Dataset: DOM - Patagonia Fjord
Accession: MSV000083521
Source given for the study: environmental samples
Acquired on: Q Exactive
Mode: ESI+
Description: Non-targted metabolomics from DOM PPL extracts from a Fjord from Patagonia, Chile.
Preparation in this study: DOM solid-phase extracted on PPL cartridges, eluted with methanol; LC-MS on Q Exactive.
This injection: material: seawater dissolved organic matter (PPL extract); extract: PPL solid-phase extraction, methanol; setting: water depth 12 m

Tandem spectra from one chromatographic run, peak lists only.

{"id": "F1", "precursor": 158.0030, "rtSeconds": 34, "mz_values": [125.003, 106.992, 97.008, 78.997, 111.968, 158.003, 148.018, 129.979, 130.008], "intensity_values": [100, 60, 41, 14, 7, 3, 2, 2, 2]}

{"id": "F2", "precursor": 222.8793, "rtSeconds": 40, "mz_values": [164.920, 118.086, 149.023, 132.987, 163.111, 205.008, 139.058, 156.987, 143.031, 177.054, 123.080], "intensity_values": [100, 19, 13, 4, 3, 3, 3, 3, 2, 2, 2]}

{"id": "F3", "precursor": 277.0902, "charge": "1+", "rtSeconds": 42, "mz_values": [277.090, 164.921, 156.954, 82.945, 161.096, 221.117, 217.068, 259.132, 84.045, 203.107, 157.049, 165.055, 241.119, 142.938, 80.948, 126.895, 175.112, 199.111, 259.093, 81.070, 126.055, 109.065, 85.028, 130.050, 84.960, 97.029, 123.044, 219.102, 110.060, 119.086, 88.039, 235.169, 179.107, 142.948, 138.055, 123.081], "intensity_values": [100, 31, 10, 9, 4, 3, 3, 2, 2, 2, 2, 2, 2, 2, 2, 2, 2, 2, 1, 1, 1, 1, 1, 1, 1, 1, 1, 1, 1, 1, 1, 1, 1, 1, 1, 1]}

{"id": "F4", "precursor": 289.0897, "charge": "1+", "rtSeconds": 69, "mz_values": [289.089, 86.097, 99.044, 229.122, 155.118, 271.072, 245.129, 271.106, 84.081, 244.134, 271.144, 245.166, 271.171, 83.049, 95.049, 123.080, 139.075, 107.086, 126.054, 105.070, 79.054, 116.071, 107.049, 81.070, 272.130, 245.055, 111.045, 124.076, 164.070, 119.086, 154.087, 163.112, 85.065, 138.054, 111.881, 93.070], "intensity_values": [100, 2, 2, 2, 2, 2, 1, 1, 1, 1, 1, 1, 1, 1, 1, 1, 1, 1, 1, 1, 1, 1, 1, 1, 1, 1, 1, 1, 1, 1, 1, 1, 1, 1, 1, 1]}

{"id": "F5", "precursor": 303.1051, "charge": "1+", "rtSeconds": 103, "mz_values": [303.104, 86.097, 239.104, 137.060, 121.065, 285.085, 110.060, 83.049, 237.039, 105.069, 152.070, 95.086, 209.092, 139.075, 268.080, 125.059, 286.090, 285.121, 98.060, 201.074, 259.203, 137.097, 114.055, 221.082, 177.055, 285.154, 205.085, 285.050, 121.101, 280.057, 286.143, 161.095, 193.086, 207.083, 97.065, 115.086], "intensity_values": [100, 2, 2, 1, 1, 1, 1, 1, 1, 1, 1, 1, 1, 1, 1, 1, 1, 1, 1, 1, 1, 1, 1, 1, 1, 1, 1, 1, 1, 1, 1, 1, 1, 1, 1, 1]}

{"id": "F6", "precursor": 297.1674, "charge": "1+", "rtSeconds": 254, "mz_values": [297.167, 279.123, 109.065, 99.044, 135.080, 233.117, 191.106, 261.111, 219.100, 169.086, 163.075, 187.112, 123.080, 173.096, 161.096, 145.101, 95.049, 107.086, 125.060, 119.085, 215.107, 205.122, 93.070, 149.096, 121.065, 279.160, 111.080, 147.080, 159.081, 191.069, 177.091, 201.091, 205.084, 105.070, 261.147, 151.076], "intensity_values": [100, 10, 7, 6, 6, 6, 6, 5, 5, 5, 5, 4, 4, 4, 4, 4, 4, 4, 4, 4, 4, 4, 4, 4, 4, 4, 4, 4, 4, 4, 3, 3, 3, 3, 3, 3]}

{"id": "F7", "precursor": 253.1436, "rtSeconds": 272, "mz_values": [253.142, 125.096, 209.117, 235.132, 175.112, 99.044, 217.122, 123.080, 195.102, 119.086, 109.065, 125.060, 193.085, 135.080, 189.127, 133.101, 235.095, 85.065, 107.086, 177.091, 95.049, 105.070, 161.096, 93.070, 147.080, 193.122, 147.117, 149.096, 207.138, 165.091, 111.081, 207.101, 189.091, 81.070, 97.065, 95.086], "intensity_values": [100, 55, 44, 40, 39, 39, 35, 33, 33, 32, 32, 30, 30, 30, 28, 27, 27, 27, 26, 25, 25, 24, 23, 23, 23, 22, 22, 22, 22, 21, 21, 21, 20, 20, 20, 20]}

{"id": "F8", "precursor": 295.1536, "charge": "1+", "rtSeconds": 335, "mz_values": [295.152, 251.125, 277.143, 109.065, 123.080, 99.044, 231.138, 159.117, 165.091, 259.133, 161.096, 135.080, 107.085, 235.132, 203.106, 119.085, 95.049, 217.122, 133.101, 93.070, 147.081, 175.111, 149.096, 195.102, 157.101, 85.065, 137.096, 189.127, 125.060, 125.096, 111.081, 145.101, 139.075, 105.070, 173.096, 191.106], "intensity_values": [100, 15, 15, 14, 11, 11, 10, 9, 9, 8, 8, 8, 8, 8, 8, 7, 7, 7, 7, 7, 7, 7, 7, 7, 6, 6, 6, 6, 6, 6, 6, 6, 6, 6, 5, 5]}

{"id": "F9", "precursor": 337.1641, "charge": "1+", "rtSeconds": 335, "mz_values": [337.163, 319.154, 301.143, 109.065, 273.113, 273.148, 157.101, 319.190, 99.044, 145.101, 301.180, 119.085, 123.080, 153.091, 135.080, 173.096, 107.085, 95.049, 245.153, 171.117, 291.159, 161.096, 291.123, 259.133, 93.070, 231.138, 95.085, 319.116, 217.122, 203.107, 277.141, 213.127, 159.117, 189.091, 185.132, 255.139], "intensity_values": [100, 10, 8, 7, 7, 7, 6, 6, 6, 6, 5, 5, 5, 5, 5, 5, 5, 5, 5, 5, 5, 5, 5, 5, 4, 4, 4, 4, 4, 4, 4, 4, 4, 4, 4, 4]}

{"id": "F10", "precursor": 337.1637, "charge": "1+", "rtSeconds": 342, "mz_values": [337.162, 319.154, 301.180, 123.080, 153.091, 273.149, 109.065, 135.080, 301.144, 99.044, 107.086, 119.086, 85.065, 277.143, 125.060, 145.101, 173.096, 319.117, 157.101, 95.049, 171.117, 159.117, 259.133, 291.159, 125.096, 121.101, 223.076, 213.127, 95.086, 147.080, 319.190, 159.080, 161.096, 191.107, 175.112, 137.096], "intensity_values": [100, 9, 8, 7, 7, 6, 6, 5, 5, 5, 5, 5, 5, 4, 4, 4, 4, 4, 4, 4, 4, 4, 4, 4, 4, 4, 4, 3, 3, 3, 3, 3, 3, 3, 3, 3]}

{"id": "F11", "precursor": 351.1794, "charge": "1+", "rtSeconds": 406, "mz_values": [351.178, 99.044, 109.065, 333.169, 333.206, 123.080, 315.159, 135.080, 175.112, 107.086, 153.091, 149.096, 315.196, 287.165, 119.085, 145.101, 133.101, 95.049, 93.070, 125.096, 83.049, 187.112, 165.091, 273.148, 95.085, 147.117, 111.080, 305.174, 105.070, 171.117, 159.117, 85.065, 157.101, 183.101, 139.075, 205.123], "intensity_values": [100, 14, 13, 12, 10, 9, 9, 8, 8, 8, 8, 7, 7, 7, 7, 7, 7, 7, 7, 6, 6, 6, 6, 6, 6, 6, 6, 6, 6, 6, 6, 6, 6, 5, 5, 5]}

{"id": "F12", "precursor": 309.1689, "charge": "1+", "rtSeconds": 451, "mz_values": [309.168, 123.080, 249.148, 291.159, 99.044, 121.065, 111.081, 231.138, 109.065, 149.096, 151.075, 107.086, 135.080, 277.143, 133.101, 273.148, 95.085, 291.195, 97.065, 119.086, 189.127, 217.122, 93.070, 175.112, 181.085, 161.097, 179.068, 95.049, 105.070, 139.075, 165.091, 145.101, 249.111, 189.091, 125.096, 177.091], "intensity_values": [100, 19, 17, 17, 16, 16, 15, 14, 12, 12, 11, 11, 11, 10, 10, 10, 10, 10, 10, 10, 10, 10, 9, 9, 9, 9, 9, 9, 9, 9, 9, 8, 8, 8, 8, 8]}

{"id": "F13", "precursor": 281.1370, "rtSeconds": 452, "mz_values": [281.136, 135.080, 123.080, 263.164, 109.065, 99.044, 189.127, 203.143, 221.117, 263.128, 107.086, 161.096, 119.086, 95.049, 249.148, 93.070, 147.080, 133.101, 153.091, 149.096, 203.107, 151.075, 95.086, 105.070, 145.101, 249.111, 97.065, 111.080, 159.117, 175.112, 137.096, 231.137, 189.091, 81.070, 139.075, 161.133], "intensity_values": [100, 16, 15, 12, 12, 11, 11, 11, 11, 9, 9, 9, 9, 9, 9, 9, 8, 8, 8, 8, 8, 8, 8, 8, 8, 8, 7, 7, 7, 7, 7, 7, 6, 6, 6, 6]}

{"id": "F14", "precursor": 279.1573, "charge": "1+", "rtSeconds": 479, "mz_values": [279.157, 109.065, 149.024, 261.149, 123.042, 165.089, 110.068, 123.081, 135.081, 159.117, 219.138, 161.096, 201.127, 107.086, 127.075, 187.112, 119.086, 247.133, 205.122, 105.070, 173.096, 145.101, 133.101, 93.070, 219.101, 85.065, 128.079, 137.059, 81.070, 233.154, 95.086, 179.106, 205.086, 138.063, 149.096, 221.117], "intensity_values": [100, 18, 14, 14, 13, 13, 12, 10, 10, 8, 8, 8, 8, 8, 8, 7, 7, 7, 7, 7, 7, 7, 6, 6, 6, 6, 6, 6, 6, 6, 6, 6, 6, 6, 5, 5]}

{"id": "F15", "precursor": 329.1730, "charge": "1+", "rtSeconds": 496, "mz_values": [329.171, 311.164, 105.070, 177.089, 283.170, 175.073, 109.065, 107.086, 123.081, 99.044, 98.984, 93.070, 95.086, 81.070, 85.065, 119.086, 135.080, 133.101, 97.065, 111.080, 95.049, 83.050, 109.101, 149.096, 145.101, 131.086, 157.101, 225.126, 125.059, 173.095, 91.054, 269.153, 121.101, 121.064, 201.090, 161.096], "intensity_values": [100, 7, 7, 6, 6, 5, 5, 5, 5, 4, 4, 4, 4, 4, 4, 4, 4, 3, 3, 3, 3, 3, 3, 3, 3, 3, 3, 3, 3, 3, 3, 3, 3, 2, 2, 2]}

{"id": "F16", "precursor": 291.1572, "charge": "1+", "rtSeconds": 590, "mz_values": [291.157, 217.122, 273.185, 95.086, 109.065, 259.133, 157.101, 231.138, 145.101, 107.086, 171.117, 81.070, 93.070, 123.080, 119.086, 213.127, 95.049, 109.101, 121.101, 135.080, 161.096, 133.101, 159.117, 99.081, 147.117, 97.065, 149.096, 105.070, 175.112, 121.065, 111.044, 143.086, 137.096, 85.065, 187.112, 185.133], "intensity_values": [100, 20, 16, 13, 11, 11, 10, 10, 10, 10, 10, 9, 9, 9, 9, 9, 8, 8, 8, 8, 8, 8, 8, 8, 7, 7, 7, 7, 7, 7, 7, 7, 6, 6, 6, 6]}

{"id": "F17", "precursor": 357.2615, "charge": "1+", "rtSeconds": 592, "mz_values": [357.261, 95.085, 109.101, 109.065, 81.070, 119.085, 133.101, 149.096, 107.086, 135.080, 123.080, 93.070, 99.044, 97.065, 121.101, 95.049, 85.065, 145.101, 111.080, 339.195, 79.054, 147.117, 105.070, 131.086, 173.096, 121.065, 83.086, 157.101, 147.080, 187.112, 167.107, 171.117, 177.091, 117.070, 159.117, 297.149], "intensity_values": [100, 82, 63, 62, 55, 51, 45, 45, 44, 43, 42, 41, 38, 36, 36, 36, 36, 35, 34, 32, 32, 30, 30, 29, 28, 28, 28, 28, 27, 27, 25, 25, 24, 23, 23, 23]}

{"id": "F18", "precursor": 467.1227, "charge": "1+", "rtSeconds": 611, "mz_values": [109.065, 95.085, 107.086, 123.080, 135.081, 425.076, 99.044, 111.081, 133.101, 93.070, 431.240, 149.096, 145.101, 125.096, 165.091, 81.070, 121.101, 109.101, 95.049, 85.065, 151.112, 147.080, 97.065, 119.086, 127.075, 175.112, 191.107, 161.096, 157.101, 131.086, 187.112, 173.132, 173.095, 159.081, 105.070, 143.086], "intensity_values": [100, 99, 89, 88, 84, 78, 77, 76, 74, 74, 73, 70, 66, 61, 60, 59, 58, 57, 55, 54, 53, 51, 49, 48, 47, 45, 44, 44, 43, 43, 43, 42, 42, 40, 40, 39]}

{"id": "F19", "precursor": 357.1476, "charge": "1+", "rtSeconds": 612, "mz_values": [357.148, 81.070, 107.086, 109.065, 123.080, 95.086, 119.085, 93.070, 133.101, 145.101, 85.065, 109.101, 135.080, 105.070, 97.065, 95.049, 149.096, 173.096, 131.086, 147.080, 99.044, 121.065, 121.101, 135.117, 123.117, 157.101, 111.080, 147.117, 79.054, 187.112, 91.054, 339.195, 304.236, 151.112, 159.117, 83.049], "intensity_values": [100, 8, 8, 7, 7, 7, 6, 6, 6, 6, 5, 5, 5, 5, 4, 4, 4, 4, 4, 4, 4, 4, 4, 4, 4, 4, 4, 4, 3, 3, 3, 3, 3, 3, 3, 3]}

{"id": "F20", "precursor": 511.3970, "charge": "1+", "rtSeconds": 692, "mz_values": [511.401, 453.318, 467.093, 89.060, 133.086, 85.101, 424.426, 399.272, 353.004, 438.715, 109.065, 261.852, 144.190, 99.945], "intensity_values": [100, 12, 11, 10, 7, 6, 4, 4, 4, 3, 3, 3, 3, 3]}
